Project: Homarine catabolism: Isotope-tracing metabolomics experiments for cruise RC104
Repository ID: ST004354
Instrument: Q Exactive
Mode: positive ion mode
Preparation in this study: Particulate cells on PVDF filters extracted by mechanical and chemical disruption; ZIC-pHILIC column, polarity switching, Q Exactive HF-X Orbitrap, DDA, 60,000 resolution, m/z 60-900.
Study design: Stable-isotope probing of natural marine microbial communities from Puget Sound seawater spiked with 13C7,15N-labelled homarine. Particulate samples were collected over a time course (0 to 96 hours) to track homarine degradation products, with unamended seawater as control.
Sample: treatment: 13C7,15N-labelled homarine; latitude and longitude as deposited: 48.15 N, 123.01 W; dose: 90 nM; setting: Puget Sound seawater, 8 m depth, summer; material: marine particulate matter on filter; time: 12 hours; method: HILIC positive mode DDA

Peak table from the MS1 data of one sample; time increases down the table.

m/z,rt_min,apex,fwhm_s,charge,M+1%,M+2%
142.0480,22.73,1.8e4,13,-,-,-
125.1073,22.73,9.8e3,50,-,-,-
111.5410,22.73,9.5e3,61,-,-,-
238.0348,22.73,8.3e3,6,-,-,-
184.0372,22.73,8.1e3,18,-,-,-
315.9983,22.73,7.7e3,24,-,-,-
178.0824,22.73,7.4e3,33,-,-,-
359.1381,22.73,6.8e3,10,-,-,-
168.0499,22.75,1.1e4,9,-,-,-
155.1065,22.75,7.8e3,30,-,-,-
518.8919,22.75,7.7e3,20,-,-,-
110.0603,22.78,7.3e3,14,-,-,-
418.9514,22.80,1.0e4,366,-,-,-
426.9478,22.85,7.9e3,13,-,-,-
181.1626,22.85,7.3e3,47,-,-,-
252.1439,22.85,7.1e3,13,-,-,-
241.0097,22.87,9.8e3,21,-,-,-
181.9942,22.87,9.7e3,211,-,-,-
283.9537,22.87,8.4e3,23,-,-,-
241.9987,22.90,8.4e3,45,-,-,-
544.9374,22.90,8.4e3,11,-,-,-
142.0035,22.92,1.3e4,14,-,-,-
150.0266,22.92,1.2e4,37,-,-,-
304.9365,22.92,1.2e4,44,-,-,-
123.0652,22.92,1.1e4,31,-,-,-
319.1144,22.92,1.1e4,87,-,-,-
213.2815,22.92,9.7e3,18,-,-,-
309.9535,22.92,8.6e3,68,-,-,-
397.9706,22.94,1.3e4,67,-,-,-
74.0328,22.94,8.3e3,32,-,-,-
117.1024,22.94,7.6e3,7,-,-,-
247.9829,22.96,3.7e4,97,-,-,-
320.1090,22.96,1.5e4,51,-,-,-
439.9937,22.96,1.0e4,13,-,-,-
649.8811,22.99,1.4e4,24,-,-,-
274.9976,22.99,8.2e3,7,-,-,-
512.8945,23.01,1.7e4,59,-,-,-
234.1334,23.01,9.7e3,11,-,-,-
470.9374,23.01,8.5e3,32,-,-,-
131.1178,23.01,7.5e3,12,-,-,-
156.9824,23.03,3.3e4,17,-,-,-
247.9602,23.03,2.7e4,121,-,-,-
259.0203,23.03,1.4e4,42,-,-,-
106.0378,23.03,1.2e4,91,-,-,-
181.9942,23.03,1.2e4,18,-,-,-
115.0948,23.03,1.1e4,61,-,-,-
286.9852,23.03,1.1e4,26,-,-,-
147.0076,23.03,1.0e4,16,-,-,-
88.1125,23.03,7.7e3,10,-,-,-
226.0212,23.05,3.8e4,84,-,-,-
416.9775,23.05,1.4e4,62,-,-,-
137.0559,23.05,1.3e4,27,-,-,-
315.9984,23.05,1.1e4,8,-,-,-
245.0196,23.05,1.0e4,93,-,-,-
111.1170,23.05,1.0e4,16,-,-,-
202.0395,23.05,7.2e3,6,-,-,-
227.0179,23.08,4.4e4,91,-,-,-
141.0138,23.08,2.1e4,56,-,-,-
123.3939,23.08,1.3e4,31,-,-,-
123.0157,23.08,1.2e4,21,-,-,-
308.9900,23.08,1.1e4,51,-,-,-
525.8931,23.08,1.0e4,89,-,-,-
436.3415,23.10,2.6e4,22,-,-,-
542.9396,23.10,1.5e4,58,-,-,-
168.0502,23.10,1.4e4,47,-,-,-
183.0322,23.10,1.4e4,91,-,-,-
167.0431,23.10,1.3e4,77,-,-,-
498.9144,23.10,1.1e4,50,-,-,-
254.9986,23.10,8.9e3,47,-,-,-
73.5323,23.13,4.3e4,45,-,-,-
203.9932,23.13,2.9e4,91,-,-,-
142.0479,23.13,2.1e4,22,-,-,-
242.0194,23.13,1.5e4,50,-,-,-
398.9671,23.13,1.5e4,70,-,-,-
329.9639,23.13,1.4e4,56,-,-,-
230.0843,23.13,1.0e4,16,-,-,-
243.0162,23.13,9.5e3,45,-,-,-
68.0501,23.13,7.3e3,13,-,-,-
178.1225,23.13,7.2e3,29,-,-,-
223.0578,23.13,7.2e3,10,-,-,-
498.9500,23.15,1.4e4,40,-,-,-
123.0655,23.15,1.3e4,66,-,-,-
294.9785,23.15,9.3e3,24,-,-,-
256.9754,23.15,8.9e3,27,-,-,-
89.0795,23.15,7.1e3,11,-,-,-
94.5440,23.17,2.6e4,113,-,-,-
222.0571,23.17,2.4e4,81,-,-,-
115.5573,23.17,1.4e4,76,-,-,-
163.5245,23.17,9.3e3,44,-,-,-
257.9619,23.17,9.1e3,37,-,-,-
159.0302,23.20,2.7e4,26,-,-,-
414.9801,23.20,2.4e4,90,-,-,-
501.9131,23.20,2.2e4,65,-,-,-
216.0051,23.20,2.1e4,66,-,-,-
219.0469,23.20,1.9e4,14,-,-,-
301.9516,23.20,1.7e4,53,-,-,-
141.0049,23.20,1.6e4,73,-,-,-
253.9521,23.20,9.7e3,50,-,-,-
226.0239,23.20,8.6e3,30,-,-,-
115.0602,23.20,7.8e3,9,-,-,-
259.0081,23.20,7.5e3,17,-,-,-
642.8869,23.20,7.3e3,26,-,-,-
207.0726,23.22,3.1e4,81,-,-,-
271.0077,23.22,2.7e4,84,-,-,-
77.0392,23.22,1.9e4,27,-,-,-
503.9106,23.22,1.2e4,19,-,-,-
361.9188,23.22,1.1e4,20,-,-,-
665.8590,23.22,1.0e4,19,-,-,-
330.9748,23.22,8.6e3,11,-,-,-
86.0799,23.22,7.6e3,24,-,-,-
112.0952,23.22,7.5e3,75,-,-,-
496.9169,23.24,2.4e4,126,-,-,-
145.9342,23.24,1.9e4,103,-,-,-
412.9471,23.24,1.9e4,113,-,-,-
142.0035,23.24,1.6e4,18,-,-,-
186.0541,23.24,1.1e4,37,-,-,-
280.9985,23.24,9.3e3,9,-,-,-
543.9408,23.24,9.1e3,44,-,-,-
155.1065,23.24,8.5e3,7,-,-,-
152.1280,23.24,8.1e3,28,-,-,-
396.9697,23.27,3.9e4,79,-,-,-
142.0479,23.27,2.4e4,59,-,-,-
224.0365,23.27,2.3e4,67,-,-,-
123.3941,23.27,1.8e4,20,-,-,-
122.6881,23.27,1.8e4,24,-,-,-
99.9877,23.27,1.7e4,84,-,-,-
192.9539,23.27,1.5e4,60,-,-,-
240.0139,23.27,1.2e4,14,-,-,-
368.9573,23.27,1.2e4,61,-,-,-
415.9810,23.27,1.1e4,40,-,-,-
269.9737,23.27,1.1e4,287,-,-,-
169.1221,23.27,7.5e3,10,-,-,-
353.9808,23.27,7.2e3,10,-,-,-
164.6116,23.27,6.8e3,21,-,-,-
156.9825,23.29,4.3e4,18,-,-,-
232.9835,23.29,3.1e4,496,-,-,-
185.0258,23.29,1.8e4,26,-,-,-
191.9570,23.29,1.4e4,77,-,-,-
497.9178,23.29,1.3e4,64,-,-,-
229.9497,23.29,1.1e4,83,-,-,-
238.0346,23.29,1.1e4,68,-,-,-
747.8300,23.29,1.0e4,23,-,-,-
167.0613,23.29,1.0e4,65,-,-,-
134.9633,23.29,1.0e4,24,-,-,-
159.9746,23.29,9.3e3,70,-,-,-
226.0340,23.29,7.7e3,47,-,-,-
518.8925,23.29,7.1e3,13,-,-,-
98.9950,23.31,4.3e4,98,-,-,-
233.9802,23.31,3.7e4,484,-,-,-
236.0737,23.31,2.4e4,50,-,-,-
502.9141,23.31,1.5e4,49,-,-,-
453.9735,23.31,1.1e4,26,-,-,-
312.0158,23.31,1.1e4,76,-,-,-
200.0048,23.31,9.8e3,16,-,-,-
133.0972,23.31,8.9e3,16,-,-,-
414.9451,23.31,8.3e3,14,-,-,-
454.9601,23.31,7.3e3,11,-,-,-
241.0223,23.31,7.0e3,16,-,-,-
182.0339,23.34,3.0e4,55,-,-,-
270.0107,23.34,2.8e4,59,-,-,-
186.0359,23.34,2.4e4,48,-,-,-
345.9414,23.34,2.2e4,55,-,-,-
288.9999,23.34,2.0e4,57,-,-,-
647.8832,23.34,1.3e4,72,1,61,-
319.1135,23.34,1.1e4,16,-,-,-
544.9369,23.34,1.1e4,7,-,-,-
74.5311,23.34,1.0e4,44,-,-,-
126.0204,23.34,1.0e4,69,-,-,-
228.1050,23.34,8.1e3,21,-,-,-
98.9889,23.34,7.7e3,21,-,-,-
663.8606,23.36,1.6e4,28,-,-,-
309.9535,23.36,1.2e4,29,-,-,-
558.9171,23.36,1.2e4,79,-,-,-
219.9706,23.36,9.3e3,20,-,-,-
111.5410,23.36,8.6e3,10,-,-,-
112.0871,23.36,8.6e3,20,-,-,-
62.0245,23.36,7.4e3,11,-,-,-
142.0016,23.39,1.6e4,30,-,-,-
344.9550,23.39,1.4e4,68,-,-,-
201.0011,23.39,1.2e4,98,-,-,-
354.9772,23.39,9.9e3,78,-,-,-
254.9987,23.39,9.0e3,15,-,-,-
144.0428,23.39,8.3e3,11,-,-,-
169.0469,23.39,8.2e3,9,-,-,-
359.1383,23.39,7.6e3,14,-,-,-
315.9983,23.39,7.5e3,14,-,-,-
115.0116,23.39,7.3e3,24,-,-,-
185.0574,23.41,1.4e4,67,-,-,-
330.9749,23.41,1.1e4,13,-,-,-
223.0500,23.41,9.8e3,72,-,-,-
141.0677,23.41,9.2e3,16,-,-,-
347.9390,23.41,9.1e3,10,-,-,-
119.9949,23.41,7.8e3,16,-,-,-
352.9798,23.43,1.8e4,8,-,-,-
123.0552,23.43,1.1e4,14,-,-,-
603.8935,23.43,9.4e3,42,-,-,-
285.9741,23.43,8.0e3,11,-,-,-
196.9752,23.43,7.5e3,14,-,-,-
128.9535,23.46,2.5e4,7,-,-,-
200.0341,23.46,1.4e4,43,-,-,-
165.0119,23.46,9.3e3,13,-,-,-
149.1172,23.46,8.4e3,28,-,-,-
664.8622,23.46,8.4e3,14,-,-,-
83.0378,23.48,3.9e4,6,-,-,-
83.0176,23.48,1.8e4,78,-,-,-
153.0505,23.48,8.8e3,11,-,-,-
240.9854,23.48,6.9e3,14,-,-,-
468.9050,23.48,6.9e3,7,-,-,-
145.0187,23.51,1.2e4,64,-,-,-
127.0172,23.51,1.1e4,61,-,-,-
98.9900,23.51,1.0e4,28,-,-,-
178.0139,23.51,9.5e3,57,-,-,-
214.0311,23.51,7.5e3,31,-,-,-
283.9536,23.51,7.3e3,11,-,-,-
190.9562,23.53,4.0e4,81,-,-,-
198.0093,23.53,3.4e4,14,-,-,-
95.0475,23.53,2.3e4,27,-,-,-
102.5358,23.53,1.8e4,59,-,-,-
102.0133,23.53,1.4e4,99,-,-,-
118.1228,23.53,1.0e4,16,-,-,-
346.9497,23.53,9.8e3,17,-,-,-
287.9509,23.53,8.1e3,20,-,-,-
233.1211,23.53,7.2e3,10,-,-,-
518.8918,23.53,7.1e3,30,-,-,-
156.9825,23.55,4.1e4,8,-,-,-
453.9736,23.55,8.4e3,17,-,-,-
201.0299,23.57,1.6e4,79,-,-,-
175.9899,23.57,1.3e4,64,-,-,-
214.9018,23.57,1.3e4,45,-,-,-
152.1280,23.57,1.1e4,49,-,-,-
415.9812,23.57,1.0e4,8,-,-,-
230.0842,23.57,9.9e3,14,-,-,-
257.1526,23.57,9.8e3,79,-,-,-
158.1539,23.57,9.7e3,10,-,-,-
186.1487,23.57,7.6e3,15,-,-,-
141.0064,23.60,1.1e4,66,-,-,-
304.9366,23.60,1.1e4,31,-,-,-
110.0603,23.60,1.0e4,37,-,-,-
361.9189,23.60,9.5e3,36,-,-,-
137.0500,23.60,9.0e3,46,-,-,-
159.0155,23.62,4.5e4,60,-,-,-
159.0302,23.62,3.7e4,22,-,-,-
145.0276,23.62,2.8e4,75,-,-,-
301.9851,23.62,1.9e4,18,-,-,-
105.0448,23.62,1.6e4,18,-,-,-
242.9955,23.62,1.2e4,93,-,-,-
109.1014,23.62,1.1e4,52,-,-,-
161.0132,23.62,7.9e3,15,-,-,-
89.0795,23.62,7.5e3,11,-,-,-
77.0392,23.65,3.3e4,42,-,-,-
142.0022,23.65,1.6e4,42,-,-,-
198.0116,23.65,1.3e4,35,-,-,-
188.9232,23.65,1.2e4,71,-,-,-
274.9975,23.65,7.9e3,7,-,-,-
124.0038,23.67,4.0e4,78,-,-,-
174.9931,23.67,1.2e4,57,-,-,-
418.9515,23.67,9.9e3,29,-,-,-
214.9357,23.67,8.3e3,29,-,-,-
184.0372,23.67,8.2e3,8,-,-,-
144.1382,23.69,1.7e4,59,-,-,-
165.0508,23.69,1.6e4,44,-,-,-
168.0687,23.69,1.5e4,11,-,-,-
122.9695,23.69,1.0e4,14,-,-,-
315.9986,23.69,7.7e3,21,-,-,-
140.0667,23.72,3.9e4,83,-,-,-
208.9669,23.72,1.1e4,68,-,-,-
126.0349,23.74,1.5e4,35,-,-,-
255.9621,23.74,1.2e4,49,-,-,-
256.9755,23.74,8.4e3,28,-,-,-
308.9900,23.74,7.1e3,8,-,-,-
166.0733,23.74,7.0e3,15,-,-,-
206.9338,23.76,1.9e4,78,-,-,-
117.9813,23.76,1.8e4,50,-,-,-
183.0806,23.76,1.4e4,71,-,-,-
283.9537,23.76,8.5e3,15,-,-,-
145.0970,23.76,8.2e3,16,-,-,-
434.9291,23.76,8.0e3,16,-,-,-
125.9862,23.76,7.9e3,18,-,-,-
330.9750,23.76,7.1e3,15,-,-,-
105.0449,23.79,1.7e4,10,-,-,-
119.9949,23.79,1.3e4,25,-,-,-
74.5312,23.79,1.3e4,13,-,-,-
101.0382,23.79,1.0e4,33,-,-,-
80.9803,23.79,9.6e3,26,-,-,-
198.0092,23.81,4.0e4,30,-,-,-
114.9555,23.81,3.0e4,62,-,-,-
92.0372,23.81,2.5e4,5,-,-,-
134.0124,23.81,2.1e4,45,-,-,-
214.9015,23.81,1.7e4,8,-,-,-
319.1141,23.81,1.5e4,50,-,-,-
112.0620,23.83,2.2e4,44,-,-,-
517.8907,23.83,1.9e4,70,-,-,-
201.0205,23.83,1.6e4,63,-,-,-
183.0349,23.83,1.4e4,89,-,-,-
300.9652,23.83,1.1e4,53,-,-,-
315.0032,23.83,1.1e4,86,-,-,-
89.0602,23.83,1.1e4,73,-,-,-
123.0156,23.83,1.1e4,25,-,-,-
498.9142,23.83,1.1e4,19,-,-,-
327.9433,23.83,1.0e4,11,-,-,-
72.0450,23.83,8.4e3,15,-,-,-
665.8589,23.83,8.0e3,11,-,-,-
134.9988,23.85,2.6e4,40,-,-,-
184.0749,23.85,2.5e4,89,-,-,-
127.0727,23.85,1.9e4,39,-,-,-
178.0228,23.85,1.4e4,25,-,-,-
305.9614,23.85,1.0e4,43,-,-,-
116.9885,23.85,8.7e3,16,-,-,-
217.0058,23.85,8.6e3,8,-,-,-
245.0103,23.85,8.2e3,11,-,-,-
664.8616,23.85,7.0e3,8,-,-,-
101.0280,23.87,4.2e4,63,-,-,-
92.0373,23.87,2.6e4,27,-,-,-
144.0517,23.87,2.6e4,94,-,-,-
150.9763,23.87,1.7e4,29,-,-,-
134.9634,23.87,1.7e4,19,-,-,-
97.0400,23.87,1.1e4,47,-,-,-
96.0560,23.87,9.8e3,21,-,-,-
89.0795,23.87,8.8e3,15,-,-,-
663.8598,23.87,8.3e3,5,-,-,-
261.9717,23.87,8.2e3,14,-,-,-
495.8830,23.87,7.0e3,13,-,-,-
186.9608,23.90,1.5e4,33,-,-,-
331.0105,23.90,1.4e4,85,-,-,-
148.9434,23.90,1.2e4,37,-,-,-
123.0150,23.90,1.1e4,134,-,-,-
240.0140,23.90,8.6e3,21,-,-,-
103.5523,23.90,7.9e3,18,-,-,-
261.1430,23.92,2.7e4,58,-,-,-
219.0471,23.92,2.6e4,23,-,-,-
169.1221,23.92,1.3e4,42,-,-,-
133.9666,23.92,1.1e4,63,-,-,-
160.0621,23.92,1.1e4,18,-,-,-
240.9854,23.92,9.8e3,14,-,-,-
451.8929,23.92,9.0e3,16,-,-,-
137.0559,23.92,8.5e3,33,-,-,-
135.9997,23.92,7.6e3,16,-,-,-
214.9711,23.94,1.5e4,19,-,-,-
96.0240,23.94,1.3e4,12,-,-,-
224.0548,23.94,1.2e4,26,-,-,-
95.0400,23.94,1.1e4,56,-,-,-
88.0235,23.94,1.0e4,39,-,-,-
73.0654,23.94,9.9e3,12,-,-,-
219.9705,23.94,9.5e3,14,-,-,-
104.9081,23.96,2.7e4,77,-,-,-
334.0892,23.96,2.6e4,82,-,-,-
161.0500,23.96,1.8e4,46,-,-,-
177.0261,23.96,1.6e4,57,-,-,-
129.0658,23.96,1.1e4,30,-,-,-
98.9902,23.96,1.0e4,18,-,-,-
289.9839,23.99,1.9e4,71,-,-,-
307.9560,23.99,1.9e4,30,-,-,-
202.0046,23.99,8.3e3,11,-,-,-
157.0305,23.99,7.5e3,35,-,-,-
128.0193,24.01,1.3e4,36,-,-,-
283.9537,24.01,1.3e4,13,-,-,-
138.0661,24.01,1.0e4,21,-,-,-
225.2069,24.01,1.0e4,10,-,-,-
91.0280,24.01,9.8e3,10,-,-,-
101.0217,24.01,8.1e3,11,-,-,-
165.0639,24.04,2.5e4,19,-,-,-
172.9582,24.04,1.9e4,27,-,-,-
105.0661,24.04,1.3e4,24,-,-,-
122.9697,24.04,1.3e4,7,-,-,-
167.0126,24.04,1.1e4,87,-,-,-
257.1527,24.04,8.3e3,7,-,-,-
92.0444,24.04,7.8e3,8,-,-,-
170.0963,24.04,7.6e3,16,-,-,-
115.0503,24.04,7.5e3,17,-,-,-
216.9688,24.04,7.4e3,10,-,-,-
200.0446,24.04,7.2e3,11,-,-,-
311.9659,24.06,1.8e4,45,-,-,-
88.0236,24.06,1.7e4,19,-,-,-
303.9587,24.06,1.6e4,18,-,-,-
92.5415,24.06,1.4e4,22,-,-,-
238.9505,24.06,1.3e4,17,-,-,-
92.0433,24.06,1.2e4,52,-,-,-
170.9252,24.06,1.1e4,28,-,-,-
180.9974,24.06,1.0e4,52,-,-,-
156.9453,24.06,9.0e3,20,-,-,-
179.9966,24.08,3.4e4,24,-,-,-
236.0739,24.08,3.4e4,49,-,-,-
198.0071,24.08,2.7e4,23,-,-,-
98.9905,24.08,2.3e4,7,-,-,-
221.9865,24.08,1.8e4,19,-,-,-
181.9942,24.08,1.6e4,17,-,-,-
199.9959,24.08,1.5e4,15,-,-,-
254.9655,24.08,9.6e3,11,-,-,-
136.0454,24.08,8.4e3,15,-,-,-
155.0665,24.08,7.5e3,9,-,-,-
302.9247,24.11,2.9e4,8,-,-,-
236.9530,24.11,2.9e4,11,-,-,-
93.0218,24.11,1.3e4,77,-,-,-
117.0511,24.11,1.3e4,53,-,-,-
200.0341,24.11,8.3e3,14,-,-,-
267.9761,24.13,3.3e4,271,-,-,-
144.0309,24.13,3.1e4,73,-,-,-
261.9458,24.13,2.7e4,22,-,-,-
304.9222,24.13,1.4e4,9,-,-,-
218.9551,24.15,3.7e4,23,-,-,-
